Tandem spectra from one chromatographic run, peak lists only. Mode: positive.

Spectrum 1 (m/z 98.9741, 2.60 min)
98.9745 100

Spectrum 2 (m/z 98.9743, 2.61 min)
98.9740 100
81.3004 3

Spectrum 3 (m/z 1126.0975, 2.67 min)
205.0946 100
188.0694 74
922.0079 62
189.0694 18
923.0046 16
193.2090 15
743.8858 10
170.0539 8
844.4247 8
205.0436 8
1001.2374 8
1107.6111 7
641.0149 7
677.9753 7
787.8057 7
893.8187 7
943.8972 7
983.7310 7
567.3668 6
705.8466 6
508.8105 6
731.6931 6

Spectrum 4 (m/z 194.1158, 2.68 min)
194.1143 100
132.9577 66
98.9740 26
133.9577 21
171.9900 20
150.9677 19
142.9556 18
177.0077 15
114.9507 12
116.9848 12
152.0613 11
134.9658 11
174.9250 11
153.9690 11
157.9559 11
158.9977 11
128.0607 10
84.0749 10
130.9606 10
116.9630 9
175.9125 9
148.0356 8

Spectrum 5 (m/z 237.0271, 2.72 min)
158.9935 100
195.0141 88
177.0016 75
237.0293 31
98.9747 30
134.9928 22
116.9803 19
125.0268 19
132.9583 16
150.9685 14
196.9922 13
219.0175 13
193.9820 12
155.9683 12
151.9661 11
190.0091 11
220.1128 11
174.9677 9
134.9561 9
195.9794 9
209.0103 9
219.9667 9

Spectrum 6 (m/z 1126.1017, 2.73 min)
205.0960 100
188.0684 42
922.0065 23
189.0683 7
142.0620 5
782.2787 5
146.0610 5
275.0721 5
1011.9373 4
923.0582 4

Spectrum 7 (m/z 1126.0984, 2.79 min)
205.0957 100
188.0677 80
922.0199 49
146.0608 14
795.2339 8
206.1055 7
678.0035 7
979.6645 7
187.9029 7
970.7980 7
939.4542 7
876.7470 6
905.3800 6
341.9362 6
965.5756 6
1051.9312 6
921.9583 6
118.0643 5
789.9816 5
209.1049 5
794.8080 5
997.8737 5

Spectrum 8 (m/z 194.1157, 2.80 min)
194.1162 100
158.9940 31
177.0022 20
135.0438 18
153.9755 16
174.9702 15
109.9868 14
98.9753 14
182.9995 11
134.9957 10
167.0276 9
161.9777 8
136.0474 8
154.9722 7
175.9584 7
132.9538 7
148.9714 7
156.8178 7
170.9724 7
176.9314 7
152.9375 6
175.0167 5

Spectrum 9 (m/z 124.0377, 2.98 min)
124.0401 100
113.9628 12
114.9658 6
83.0222 5
84.9596 4

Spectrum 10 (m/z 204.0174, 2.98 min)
188.0684 100
98.9729 32
163.0158 26
145.0037 17
116.9862 16
176.9867 16
158.0119 15
181.0314 15
181.9920 11
119.9805 11
171.1293 11
144.0258 10
162.9866 10
144.9779 10
132.0285 9
158.9743 9
164.0077 9
102.9673 8
125.9853 8
146.0538 8
152.0599 8
142.9523 8

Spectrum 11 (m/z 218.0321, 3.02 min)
177.0060 100
195.0168 100
158.9938 88
98.9720 85
116.9867 37
158.9754 31
139.9980 18
134.9975 17
204.0523 17
174.9849 16
200.9778 16
132.9953 15
125.9858 14
131.9712 13
188.9133 13
209.0244 13
173.9604 13
181.0946 12
157.9629 11
191.9910 11
160.9894 11
200.0159 10

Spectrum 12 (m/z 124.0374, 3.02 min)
124.0381 100
113.9631 11
83.0198 8
78.0309 6
84.9592 5

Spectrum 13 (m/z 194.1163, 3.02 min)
135.0412 100
153.9762 63
107.0435 36
175.0114 29
133.0842 28
130.0468 25
134.9296 24
150.9668 22
168.9566 21
170.9546 19
171.9869 18
136.0451 16
131.9232 11

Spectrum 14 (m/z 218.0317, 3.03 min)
177.0053 100
98.9733 73
158.9974 59
195.0114 38
116.9839 26
139.9999 24
131.0010 17
158.0135 17
132.9635 15
129.9767 13
156.9696 11
153.0245 10
192.9862 10
199.9964 10
86.0856 10
191.9893 9
193.9828 9
201.0958 9
109.0874 8
143.9508 8
168.9167 8
123.0119 7

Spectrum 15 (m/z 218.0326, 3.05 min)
98.9743 100
177.0045 73
159.0004 50
195.0112 28
132.9591 22
150.9665 22
116.9834 18
165.0211 16
156.9691 16
204.0997 14
174.9884 14
133.9746 13
173.9782 13
192.9843 12
134.9557 12
117.0647 11
196.0348 11
151.9619 10
177.9546 9
193.9666 9
201.0059 8
175.9823 7

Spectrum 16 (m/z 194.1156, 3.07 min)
194.1158 100
135.0435 56
153.9790 32
171.9865 10
152.9394 10
151.1491 10
154.9667 8
169.9882 7
93.0715 6
189.9907 6
89.0536 6
168.9200 6
153.0058 6
165.0226 5
182.9927 3
133.9758 3

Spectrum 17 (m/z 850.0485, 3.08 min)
807.9996 100
850.0492 58
809.0054 25
563.9604 18
593.1521 12
739.1644 12
653.6408 12
768.1588 11
691.5710 11
136.0628 10
401.9419 10
694.0189 10
594.0433 10
167.9412 9
227.9280 9
451.9448 9
289.9357 9
369.7176 9
460.9940 9
675.9701 9
730.6873 9
714.9911 8

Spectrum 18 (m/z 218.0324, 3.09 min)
158.9963 100
195.0165 85
177.0071 62
98.9755 41
173.9840 30
156.9773 19
174.9409 16
198.9824 16
209.9516 14
136.9293 13
180.9743 13
117.0260 12
159.0590 12
193.9768 12
196.0229 12
175.9816 11
158.9496 11
134.9964 10
155.9718 10
176.9654 10
142.9564 10
158.0108 10

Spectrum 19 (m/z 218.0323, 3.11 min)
158.9953 100
177.0105 93
98.9733 78
140.0002 35
180.9704 31
195.0104 31
174.9761 30
189.0454 22
156.9729 20
157.9622 20
201.1148 20
205.9514 17
193.9822 16
116.9874 15
173.9784 15
212.0074 15
151.0040 14
100.9400 14
191.9996 14
213.0306 14
157.9467 13
175.9679 12

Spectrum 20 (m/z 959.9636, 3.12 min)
959.9723 100
627.5032 15
550.9144 15
911.1255 12
572.3298 11
573.5081 11
902.9983 11
412.9322 11
454.8413 10
502.8735 10
871.5526 9
814.7324 9
789.0483 8
950.4969 8
708.2819 8
946.3472 8
498.5008 7
545.9658 7
734.7580 7
911.7874 7
454.9395 7
789.8126 7

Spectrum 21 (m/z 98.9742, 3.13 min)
98.9733 100
97.0104 9
87.0007 6

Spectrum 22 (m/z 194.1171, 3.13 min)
194.1145 100
135.0419 46
153.9776 33
98.9745 11
176.9897 9
171.9851 9
159.0056 7
140.9561 7
132.9485 6
160.9704 6
118.9213 6
161.0970 5
110.9797 5
89.0560 4
152.9791 4
164.9997 4
174.9699 4
146.9684 3

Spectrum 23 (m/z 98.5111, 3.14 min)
87.0026 100
78.9991 35
96.0061 33
77.9962 32

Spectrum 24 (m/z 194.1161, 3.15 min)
194.1181 100
135.0425 37
99.9838 13
130.9586 12
126.0501 9
76.9707 8
146.9730 8
156.0013 7
173.0980 7
153.9754 6
151.9351 6
176.1538 5
154.9648 4

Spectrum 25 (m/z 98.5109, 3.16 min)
87.0035 100
77.9964 38

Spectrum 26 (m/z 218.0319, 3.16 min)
158.9963 100
177.0036 65
98.9751 59
195.0180 34
194.9850 31
175.9833 30
116.9895 29
133.9660 27
176.9138 27
140.0004 27
207.1025 25
156.0204 24
191.9946 23
192.0605 23
174.9847 22
158.0075 19
182.9726 18
177.0355 17
128.9993 16
173.9548 16
173.9854 15
152.0231 14

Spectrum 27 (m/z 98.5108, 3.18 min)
87.0024 100
96.0076 57
77.0004 29

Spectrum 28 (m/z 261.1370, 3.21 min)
177.0073 100
261.1353 48
195.0141 35
158.9989 28
98.9714 17
86.0967 14
237.0312 14
219.0176 12
192.9600 12
236.9199 11
239.0336 11
84.0427 10
134.9536 10
237.9827 10
184.0272 9
104.9905 9
200.9785 8
222.0067 8
160.0053 8
140.0002 7
176.9228 7
134.9940 7

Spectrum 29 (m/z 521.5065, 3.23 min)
498.4911 100
498.9990 60
507.5020 49
510.0019 27
457.4746 11
510.4974 11
510.8658 11
505.1684 10
222.8578 10
366.9468 10
450.9586 10
401.1847 10
454.9915 10
86.0946 9
423.0411 9
499.4862 9
150.9644 9
232.9246 9
256.9676 8
288.9497 8
507.8998 8
175.9866 8

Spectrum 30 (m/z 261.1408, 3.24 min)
261.1416 100
158.9929 74
98.9718 46
177.0082 41
132.0996 37
195.0203 31
237.0294 30
176.9307 23
159.1649 22
139.9977 20
118.9914 17
196.0202 16
158.0090 16
229.9492 15
86.0960 14
134.9930 14
99.1184 13
113.0632 13
255.0369 13
116.9826 12
148.0597 12
179.0226 11

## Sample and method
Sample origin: Mus musculus
MS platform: Bruker impact HD (Q-TOF)
Time: embryonic day 15.5
Data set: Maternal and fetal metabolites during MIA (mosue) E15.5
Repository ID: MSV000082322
